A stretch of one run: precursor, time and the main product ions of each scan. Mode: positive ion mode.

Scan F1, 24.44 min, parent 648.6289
	612.7556 0.039
	630.6660 1.000
	631.5946 0.047

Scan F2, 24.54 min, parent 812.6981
	124.9997 0.030
	184.0738 1.000
	185.0770 0.061
	264.2693 0.078
	278.2843 0.030
	753.7501 0.036

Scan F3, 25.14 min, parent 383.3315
	81.0784 0.048
	95.0937 0.051
	107.1279 0.048
	109.0822 0.051
	123.0484 0.061
	137.1263 0.055
	157.0940 0.177
	183.1933 0.062
	197.0981 0.048
	225.1807 0.067
	239.2041 0.105
	243.1826 0.051
	251.1321 0.055
	253.1653 0.102
	267.2402 0.054
	271.1808 0.073
	281.1395 0.061
	295.1302 0.129
	309.2483 0.077
	311.3429 0.052
	323.1930 0.163
	325.2605 0.059
	327.1228 0.403
	337.2836 0.066
	347.3171 0.059
	355.3273 0.055
	364.7146 0.078
	365.3548 1.000

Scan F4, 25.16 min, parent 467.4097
	109.1287 0.388
	111.1196 0.092
	123.1157 0.197
	137.1214 0.135
	165.1864 0.069
	183.1678 0.905
	211.2141 1.000

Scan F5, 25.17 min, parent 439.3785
	95.0918 0.125
	97.1337 0.016
	109.1273 0.210
	123.0715 0.042
	165.1547 0.050
	183.1698 0.666
	439.3818 1.000

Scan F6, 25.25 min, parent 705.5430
	116.0038 0.151
	184.0737 0.306
	257.1446 0.247
	327.0844 0.151
	336.2223 0.246
	339.8778 0.136
	445.0465 0.136
	453.2204 0.567
	467.9032 0.138
	579.3618 1.000
	658.1370 0.172

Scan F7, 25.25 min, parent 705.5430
	239.1348 0.082
	267.1864 0.064
	269.0927 0.064
	335.3521 0.101
	336.3294 0.070
	367.2608 0.058
	449.3288 0.077
	463.3862 0.062
	477.4426 0.170
	499.1747 0.060
	505.3989 0.193
	517.3477 0.074
	559.5899 0.087
	573.5405 0.096
	575.3526 0.109
	579.3524 1.000
	587.4509 0.071
	591.4236 0.065
	605.1522 0.085
	617.5263 0.105
	631.4373 0.097
	645.2452 0.153
	647.3651 0.190
	669.2426 0.083
	670.5031 0.144
	686.9360 0.251
	687.6301 0.613
	688.6208 0.223

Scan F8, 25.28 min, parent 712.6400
	311.3782 0.043
	312.3483 0.023
	325.3607 0.042
	343.2817 0.184
	344.2606 0.036
	411.4138 0.438
	412.4245 0.794
	413.4097 0.384
	439.4630 0.097
	440.4690 0.205
	441.4695 0.096
	465.4892 0.050
	466.4657 0.129
	467.4513 0.103
	468.4443 0.038
	493.5309 0.251
	494.5209 0.710
	495.4963 0.613
	521.5263 0.141
	522.5364 0.426
	523.5193 0.373
	549.6945 0.024
	550.6109 0.069
	551.6083 0.061
	676.7858 0.106
	693.9305 0.048
	694.7982 1.000
	695.7322 0.242

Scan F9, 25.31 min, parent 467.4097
	109.1106 0.450
	123.1391 0.223
	137.1055 0.126
	151.1908 0.038
	155.1239 0.108
	165.1513 0.084
	183.1793 0.982
	211.1931 1.000
	239.2726 0.099
	265.2782 0.028
	267.3204 0.043
	448.6765 0.025
	449.5310 0.055
	450.4728 0.026
	458.9246 0.027

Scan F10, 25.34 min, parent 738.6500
	264.2345 0.022
	439.4655 0.356
	440.4562 0.845
	441.4241 0.542
	519.5325 0.292
	520.5294 0.968
	521.4858 1.000
	522.1904 0.030
	703.7333 0.036
	720.6580 0.034
	721.7679 0.103

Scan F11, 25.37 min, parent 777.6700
	293.1425 0.138
	337.3099 0.099
	399.3556 0.095
	457.3999 0.147
	491.5794 0.100
	515.3404 0.098
	521.4727 0.103
	549.7793 0.095
	577.4375 0.280
	618.4727 0.142
	632.7846 0.139
	647.5068 0.182
	665.7175 0.098
	668.7536 0.108
	671.7787 0.086
	677.6738 0.096
	686.8801 0.087
	692.5621 0.131
	699.5784 0.092
	716.6550 0.344
	717.6589 0.459
	719.5406 0.109
	731.7709 0.102
	741.6064 0.120
	750.8425 0.092
	758.7513 0.666
	759.8510 1.000
	760.6967 0.677

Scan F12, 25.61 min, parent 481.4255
	109.0807 0.556
	125.1648 0.086
	137.0656 0.193
	165.1606 0.120
	169.1355 0.113
	183.1379 0.964
	197.1698 0.314
	207.1898 0.123
	211.1992 0.228
	225.2390 1.000
	237.1528 0.068
	239.2748 0.179
	253.1938 0.075
	309.2469 0.076
	351.3116 0.120
	365.3412 0.095
	381.2809 0.087
	393.3633 0.118
	407.3117 0.078
	419.3189 0.073
	420.4900 0.078
	421.3750 0.268
	423.2177 0.136
	435.3543 0.076
	445.4067 0.088
	462.6660 0.166
	463.3990 0.701
	464.4160 0.347

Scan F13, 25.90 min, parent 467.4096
	95.1087 0.039
	97.1083 0.052
	109.0871 0.483
	111.1123 0.104
	123.1006 0.224
	137.1287 0.115
	165.1764 0.082
	183.1684 1.000
	193.1702 0.078
	211.1891 0.986

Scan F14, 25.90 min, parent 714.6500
	439.4603 0.217
	440.4410 0.417
	441.4384 0.172
	467.4703 0.202
	468.4834 0.468
	469.4506 0.190
	495.5590 0.372
	496.5101 1.000
	497.4646 0.483

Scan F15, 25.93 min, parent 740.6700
	439.4996 0.279
	440.4212 0.589
	441.3986 0.454
	521.5364 0.247
	522.5206 0.823
	523.4661 1.000
	524.0767 0.026
	722.7245 0.121
	723.6771 0.175

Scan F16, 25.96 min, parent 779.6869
	327.2036 0.067
	385.4586 0.099
	419.4980 0.099
	425.3454 0.069
	482.5300 0.068
	502.6686 0.076
	504.4276 0.065
	519.5316 0.102
	520.6031 0.066
	522.4784 0.255
	537.3386 0.073
	541.5944 0.109
	561.5630 0.102
	608.1693 0.067
	637.6289 0.066
	655.7227 0.137
	689.3815 0.064
	694.3273 0.071
	718.6594 0.128
	719.6920 0.232
	721.0511 0.195
	735.5293 0.091
	743.5742 0.166
	744.6453 1.000
	745.5615 0.080
	760.7757 0.179
	761.7855 0.629
	762.6892 0.571

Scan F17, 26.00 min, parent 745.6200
	183.1750 0.013
	439.3801 0.053
	440.3836 0.091
	441.3868 0.022
	461.3621 0.068
	462.3654 0.114
	463.3687 0.027
	521.4587 0.064
	522.4623 0.172
	523.4647 0.056
	543.4407 0.078
	544.4438 0.229
	545.4473 0.071
	744.0997 0.011
	745.6262 1.000

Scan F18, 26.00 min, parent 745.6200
	439.5215 0.032
	440.5017 0.046
	461.5229 0.268
	462.4865 0.405
	463.4991 0.026
	516.5149 0.029
	521.5820 0.043
	522.5632 0.135
	543.7410 0.482
	544.5818 1.000
	545.5026 0.074
	572.5692 0.021

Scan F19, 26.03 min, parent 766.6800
	263.2205 0.026
	466.6707 0.047
	467.5120 0.577
	468.4407 1.000
	469.4078 0.343
	519.4970 0.243
	520.4705 0.656
	521.4409 0.284
	547.5104 0.230
	548.4964 0.709
	549.4903 0.319
	730.6879 0.032
	731.7181 0.024
	748.6300 0.118
	749.6987 0.077

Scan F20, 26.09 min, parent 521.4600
	109.0891 0.154
	123.1427 0.101
	135.1056 0.147
	137.1472 0.031
	149.1308 0.095
	151.1896 0.044
	163.1619 0.062
	165.2124 0.069
	177.2280 0.041
	183.1802 0.514
	184.2322 0.032
	237.2960 0.025
	245.2279 0.033
	246.2643 0.046
	257.3162 0.335
	259.3108 0.024
	263.2234 0.077
	264.2736 0.125
	265.2352 1.000
	319.2473 0.068
	320.2786 0.199
	321.2952 0.240
	429.4852 0.024
	446.8825 0.023
	461.3508 0.022
	502.5851 0.069
	503.5360 0.158
	504.4484 0.036

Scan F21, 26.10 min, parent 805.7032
	329.1039 0.047
	414.4622 0.043
	449.2690 0.053
	467.5172 0.091
	469.4462 0.056
	483.5681 0.069
	506.6193 0.045
	517.4363 0.059
	523.6188 0.057
	524.7106 0.056
	530.4260 0.083
	547.3956 0.120
	549.5801 0.057
	559.4278 0.051
	577.7065 0.082
	649.6263 0.067
	675.3810 0.081
	727.8226 0.045
	744.7567 0.146
	745.7798 0.255
	746.7057 0.068
	747.7256 0.060
	770.6679 0.096
	786.9917 0.392
	787.7775 0.774
	788.7142 0.479
	796.4008 0.051
	805.6960 1.000

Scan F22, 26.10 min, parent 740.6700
	439.4844 0.284
	440.4456 0.718
	441.4404 0.579
	465.4705 0.028
	466.4508 0.088
	467.4705 0.113
	468.5146 0.056
	469.4619 0.059
	494.5247 0.055
	495.4921 0.092
	496.5318 0.026
	497.5413 0.024
	521.5229 0.218
	522.5698 0.755
	523.5213 1.000
	524.5296 0.022
	550.5515 0.027
	551.6315 0.037
	578.6163 0.032
	579.5891 0.056
	704.7648 0.049
	722.8180 0.473
	723.8141 0.268

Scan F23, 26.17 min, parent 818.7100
	518.5877 0.025
	519.5610 0.105
	520.5473 0.249
	521.5233 0.234
	522.5278 0.028
	523.5527 0.023
	599.6015 0.043
	600.6201 0.174
	601.6083 0.267
	783.8109 0.057
	800.8792 0.073
	801.8143 1.000

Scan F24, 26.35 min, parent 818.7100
	517.4404 0.037
	518.4838 0.108
	519.4965 0.149
	520.5026 0.099
	521.5187 0.166
	522.4830 0.200
	523.4988 0.189
	544.5930 0.022
	545.4819 0.027
	547.5743 0.024
	572.5693 0.021
	573.5944 0.038
	575.6304 0.025
	576.5623 0.021
	577.5810 0.031
	599.5790 0.029
	600.5861 0.142
	601.5701 0.261
	603.5779 0.030
	783.8003 0.154
	800.9630 0.107
	801.7923 1.000

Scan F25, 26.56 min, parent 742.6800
	439.4218 0.072
	440.4322 0.154
	441.4250 0.110
	467.4885 0.398
	468.4833 0.910
	469.4682 0.637
	495.5115 0.343
	496.5161 0.993
	497.4985 0.807
	523.6146 0.302
	524.5595 1.000
	525.5296 0.912

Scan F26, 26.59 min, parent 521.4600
	109.0691 0.105
	121.1006 0.070
	123.1245 0.063
	135.0889 0.135
	149.1757 0.100
	151.1371 0.049
	153.1257 0.025
	163.1313 0.045
	165.1201 0.076
	183.1597 0.493
	191.1833 0.029
	247.2116 0.223
	257.2038 0.166
	265.2199 1.000
	303.3546 0.032
	321.2594 0.156
	447.3951 0.073

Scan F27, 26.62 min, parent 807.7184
	451.4855 0.161
	507.5860 0.259
	508.4601 0.124
	509.4097 0.219
	510.5061 0.270
	523.5883 0.446
	524.5592 0.362
	525.6882 0.189
	533.4999 0.122
	535.4180 0.167
	536.4395 0.145
	542.6867 0.197
	545.5154 0.129
	548.5677 0.152
	549.5246 0.411
	550.5818 0.123
	551.4841 0.173
	577.6687 0.175
	589.7050 0.163
	605.5217 0.182
	670.9277 0.129
	748.5399 0.150
	771.4025 0.237
	772.6699 0.187
	788.8674 0.604
	789.8392 1.000
	790.8068 0.297
	798.6915 0.149

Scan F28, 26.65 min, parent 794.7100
	263.2979 0.027
	493.5838 0.053
	494.6010 0.108
	495.5836 0.535
	496.5389 1.000
	497.5217 0.303
	519.5985 0.269
	520.5551 0.578
	521.5209 0.206
	522.5364 0.047
	547.6223 0.114
	548.5833 0.323
	549.5650 0.129
	575.6694 0.221
	576.6277 0.601
	577.5826 0.246
	604.6203 0.030
	758.8867 0.036
	776.7994 0.128
	777.9088 0.071

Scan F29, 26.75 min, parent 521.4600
	109.0993 0.167
	121.0903 0.113
	123.0903 0.078
	135.0616 0.141
	137.1078 0.047
	149.1444 0.092
	151.1291 0.070
	165.1680 0.100
	177.1528 0.042
	183.1579 0.522
	184.2254 0.046
	209.1795 0.037
	237.2979 0.058
	245.2523 0.041
	246.2865 0.048
	247.2243 0.239
	257.2001 0.231
	258.2355 0.044
	263.2575 0.092
	264.2793 0.120
	265.2523 1.000
	285.2762 0.041
	319.2769 0.088
	320.2693 0.168
	321.2754 0.220
	447.4443 0.105
	502.5094 0.085
	503.4781 0.050

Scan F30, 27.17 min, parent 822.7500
	521.5844 0.325
	522.5809 1.000
	523.5529 0.875
	524.5522 0.085
	525.5076 0.065
	548.5904 0.073
	549.5901 0.083
	550.5561 0.033
	551.5695 0.040
	576.6192 0.057
	577.6284 0.083
	603.7090 0.082
	604.6749 0.332
	605.6474 0.554
	805.0168 0.034
	805.8582 0.316

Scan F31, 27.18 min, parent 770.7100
	467.5698 0.068
	468.4993 0.220
	469.4844 0.137
	495.5655 0.312
	496.5427 1.000
	497.5255 0.966
	523.5505 0.130
	524.5546 0.441
	525.5693 0.503
	551.6324 0.117
	552.6248 0.451
	553.6286 0.638

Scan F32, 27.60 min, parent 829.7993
	140.0953 0.067
	142.1759 0.071
	201.8695 0.066
	259.0000 0.084
	284.3278 0.073
	307.0118 0.065
	352.7194 0.074
	379.8900 0.068
	395.3109 0.064
	415.8376 0.075
	455.3361 0.076
	489.6742 0.076
	523.4727 0.472
	531.9318 0.069
	551.5011 0.084
	570.5488 1.000
	706.1343 0.087

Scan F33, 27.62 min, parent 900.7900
	269.2695 0.030
	270.3267 0.020
	287.2622 0.056
	288.2605 0.048
	575.6111 0.021
	576.6518 0.050
	577.6312 0.446
	578.6209 1.000
	579.6182 0.601
	599.6255 0.047
	600.6364 0.144
	601.6249 0.155
	602.6004 0.020
	603.6569 0.045
	625.6454 0.059
	626.6262 0.193
	627.6325 0.130
	865.8765 0.049
	882.3270 0.035
	883.0261 0.427
	883.9166 0.677

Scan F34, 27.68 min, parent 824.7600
	521.5205 0.077
	522.5577 0.191
	523.5623 0.497
	524.5418 1.000
	525.5196 0.912
	549.5874 0.204
	550.5763 0.666
	551.5655 0.813
	552.5750 0.039
	553.5776 0.049
	577.6054 0.104
	578.6158 0.500
	579.5920 0.696
	605.6924 0.036
	606.6172 0.156
	607.6287 0.258
	806.9249 0.025
	807.8347 0.248

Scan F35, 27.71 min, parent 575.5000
	121.1263 0.060
	133.1502 0.056
	135.1059 0.099
	137.1517 0.065
	147.1788 0.061
	149.1431 0.114
	151.1655 0.048
	161.1364 0.074
	163.1834 0.129
	175.1706 0.099
	177.2014 0.069
	189.1906 0.058
	221.2032 0.066
	235.1975 0.050
	237.2079 0.105
	239.2481 0.353
	245.2733 0.248
	249.1996 0.050
	263.2339 0.606
	265.2729 0.130
	301.2896 0.084
	313.3263 0.434
	319.2985 1.000
	335.3123 0.052
	339.3426 0.053
	483.4577 0.048
	501.5522 0.204
	519.5322 0.080

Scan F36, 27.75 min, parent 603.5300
	135.1780 0.148
	149.1892 0.137
	151.1998 0.061
	161.1817 0.054
	163.2014 0.110
	175.2248 0.078
	177.2173 0.074
	245.2991 0.122
	246.2899 0.104
	247.3051 0.230
	263.3275 0.349
	264.3064 0.244
	265.3164 1.000
	266.3059 0.311
	319.3518 0.508
	320.3373 0.588
	321.3230 0.256
	322.3250 0.092
	337.3773 0.077
	338.3391 0.093
	339.3457 0.312
	340.3435 0.163
	510.5851 0.146
	528.5884 0.435
	529.5533 0.236
	546.5869 0.453
	547.6018 0.136
	584.6431 0.123

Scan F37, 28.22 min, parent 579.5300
	151.1978 0.103
	163.2128 0.057
	222.2611 0.048
	240.3018 0.396
	247.3074 0.226
	248.3140 0.245
	265.2943 1.000
	266.2769 0.987
	267.2740 0.098
	313.3303 0.195
	314.3262 0.220
	321.2697 0.159
	322.3059 0.201
	504.5624 0.190

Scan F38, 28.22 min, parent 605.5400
	245.3094 0.032
	249.3020 0.042
	266.2937 1.000
	267.2782 0.164
	303.3402 0.029
	319.3346 0.086
	320.3486 0.111
	321.3345 0.252
	322.3542 0.204
	323.3681 0.054
	324.3417 0.030
	339.3522 0.217
	340.3575 0.299
	341.3669 0.124
	342.3655 0.043
	512.5687 0.049
	529.7197 0.038
	530.5747 0.308
	531.5544 0.091
	548.5936 0.079
	586.6223 0.042

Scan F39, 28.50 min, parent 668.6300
	99.9284 0.058
	103.9587 0.054
	120.8486 0.061
	129.8885 0.057
	138.0075 0.056
	231.1465 0.049
	231.7475 0.064
	247.0672 0.063
	282.0823 0.056
	283.2637 1.000
	311.2950 0.984
	312.2984 0.087
	417.3607 0.051
	446.4096 0.055
	449.4619 0.059
	581.8344 0.057
	650.6425 0.140
	668.6210 0.641

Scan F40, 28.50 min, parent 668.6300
	283.2917 0.398
	311.3274 0.524
	325.3755 0.030
	369.3283 0.309
	370.3889 1.000
	371.4232 0.695
	568.7286 0.030
	581.5558 0.042
	608.5803 0.020
	633.2226 0.028
	650.7213 0.324
	651.7372 0.126
	659.9269 0.027
	660.6257 0.022

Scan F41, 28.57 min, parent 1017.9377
	243.1763 0.022
	287.2523 0.024
	369.3648 1.000
	493.4785 0.082
	565.5370 0.073
	647.6503 0.287
	649.6348 0.606
	661.7254 0.027
	729.7284 0.043
	737.7949 0.036

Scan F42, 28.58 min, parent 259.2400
	71.0819 0.037
	81.1072 0.062
	93.1167 0.030
	95.0996 0.163
	105.0602 0.082
	107.0648 0.091
	109.0702 0.141
	119.1200 0.130
	121.0951 0.095
	123.1632 0.069
	133.0799 0.456
	135.1038 0.156
	136.1098 0.032
	147.0771 0.882
	148.0956 0.035
	149.1189 0.303
	151.1750 0.090
	161.1223 0.343
	162.1649 0.044
	163.1095 0.237
	176.2284 0.061
	177.1913 0.231
	189.1259 0.455
	191.1695 0.032
	202.2335 0.041
	203.1510 1.000
	217.1634 0.180
	231.2030 0.152

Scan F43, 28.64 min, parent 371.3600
	135.1116 0.352
	136.1409 0.262
	147.1421 0.284
	148.1149 0.272
	149.1095 0.334
	150.1595 0.248
	161.1451 0.346
	162.1551 0.406
	176.1706 0.283
	190.1761 0.359
	203.2107 0.258
	204.1773 0.429
	206.2001 0.274
	215.1839 0.272
	216.2232 0.468
	217.1894 0.258
	230.2156 0.347
	234.2816 0.396
	243.2530 0.437
	244.2308 1.000
	245.2574 0.424
	258.2589 0.660
	259.2386 0.461
	260.2410 0.652
	261.2574 0.262
	274.3018 0.499
	288.3245 0.494
	289.3024 0.283

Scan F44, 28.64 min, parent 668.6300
	208.8262 0.049
	233.2805 0.055
	252.9444 0.051
	257.0377 0.051
	268.9959 0.049
	283.2638 0.853
	311.2951 1.000
	354.0539 0.043
	459.7650 0.054
	563.7523 0.055

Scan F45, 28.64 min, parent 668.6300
	283.2352 0.587
	311.2950 0.736
	312.3038 0.048
	369.4139 0.431
	370.3843 1.000
	371.4377 0.646
	386.4750 0.024
	473.3409 0.021
	592.5080 0.037
	608.4012 0.031
	610.5629 0.068
	632.5764 0.026
	650.6155 0.299
	651.6773 0.219
	660.1412 0.029

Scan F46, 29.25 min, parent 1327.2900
	521.4137 0.234
	615.6671 0.152
	691.2060 0.110
	750.4646 0.350
	823.8749 0.105
	839.3425 0.171
	883.2590 0.143
	904.0421 0.306
	968.1661 0.125
	991.1060 0.277
	1047.4741 0.382
	1088.3997 0.116
	1094.9596 0.228
	1140.0902 0.223
	1144.0275 0.401
	1191.7404 0.149
	1193.7026 0.315
	1196.7758 0.178
	1240.9409 0.143
	1268.1710 1.000
	1269.2195 0.231
	1281.0408 0.147
	1285.1135 0.291
	1291.6127 0.256
	1298.9465 0.551
	1311.0350 0.221
	1313.1283 0.198
	1319.6860 0.570

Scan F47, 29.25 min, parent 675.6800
	305.2577 0.917
	306.2447 1.000
	307.2596 0.330
	369.4562 0.029
	370.3810 0.054
	371.4287 0.026
	657.5961 0.021
	658.6414 0.033
	675.6718 0.543

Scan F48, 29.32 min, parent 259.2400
	81.0922 0.079
	93.1174 0.030
	95.1050 0.218
	105.1352 0.061
	107.1337 0.140
	109.0695 0.139
	111.0062 0.027
	119.0708 0.165
	121.1537 0.124
	123.1659 0.072
	133.0890 0.419
	135.0797 0.193
	147.1294 0.847
	148.1126 0.043
	149.1257 0.326
	151.1376 0.104
	161.1550 0.371
	162.1311 0.052
	165.1218 0.105
	175.1492 0.433
	176.2281 0.038
	177.1726 0.326
	179.2293 0.037
	189.1463 0.551
	203.1667 1.000
	217.1777 0.245
	231.1810 0.191
	242.1891 0.033

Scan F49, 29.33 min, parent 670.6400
	281.3202 0.068
	283.3301 0.364
	284.3531 0.393
	285.2914 0.169
	303.2627 0.263
	369.3954 0.199
	370.3818 0.351
	371.4201 0.199
	397.3890 0.157
	425.3873 0.102
	468.4020 0.060
	496.3403 0.064
	532.4913 0.151
	539.3419 0.076
	549.3714 0.065
	556.2151 0.098
	582.5025 0.110
	583.5378 0.073
	608.6472 0.070
	610.3976 0.055
	611.2811 0.142
	612.5269 0.171
	613.3914 0.070
	626.5162 0.105
	634.6637 0.149
	635.4105 0.128
	652.7068 1.000
	653.6213 0.650

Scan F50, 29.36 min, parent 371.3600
	135.1266 0.314
	147.1210 0.348
	148.1573 0.276
	149.1698 0.306
	161.1825 0.377
	162.1915 0.376
	163.1663 0.269
	175.1879 0.291
	176.1668 0.350
	189.2000 0.275
	190.1831 0.380
	203.1888 0.326
	204.1892 0.431
	216.2174 0.382
	220.2080 0.323
	230.2405 0.389
	234.2613 0.436
	243.2509 0.488
	244.2591 1.000
	245.2452 0.481
	248.2902 0.279
	258.2519 0.689
	259.2530 0.429
	260.2644 0.686
	261.2549 0.330
	274.3124 0.515
	288.2980 0.604
	289.3553 0.298

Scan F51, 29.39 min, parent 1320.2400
	356.1620 0.104
	403.4526 0.175
	696.2589 0.321
	729.7034 0.238
	857.1956 0.345
	860.0189 0.198
	894.6802 0.201
	912.1722 0.224
	937.7618 0.200
	958.7188 0.113
	975.8753 0.154
	1027.4320 0.128
	1038.0745 0.109
	1068.7151 0.237
	1121.2151 0.154
	1146.2438 0.260
	1182.0360 0.320
	1222.2797 0.203
	1235.1703 0.404
	1246.4410 0.222
	1257.5316 0.105
	1264.3563 0.284
	1274.0408 0.165
	1279.1666 0.293
	1285.1660 0.208
	1302.1151 1.000
	1303.0696 0.721
	1303.9105 0.101

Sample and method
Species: Homo sapiens
Mass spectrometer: LTQ Velos ETD
Method: LC-MS/MS lipidomics, positive mode
Material: blood plasma
Study: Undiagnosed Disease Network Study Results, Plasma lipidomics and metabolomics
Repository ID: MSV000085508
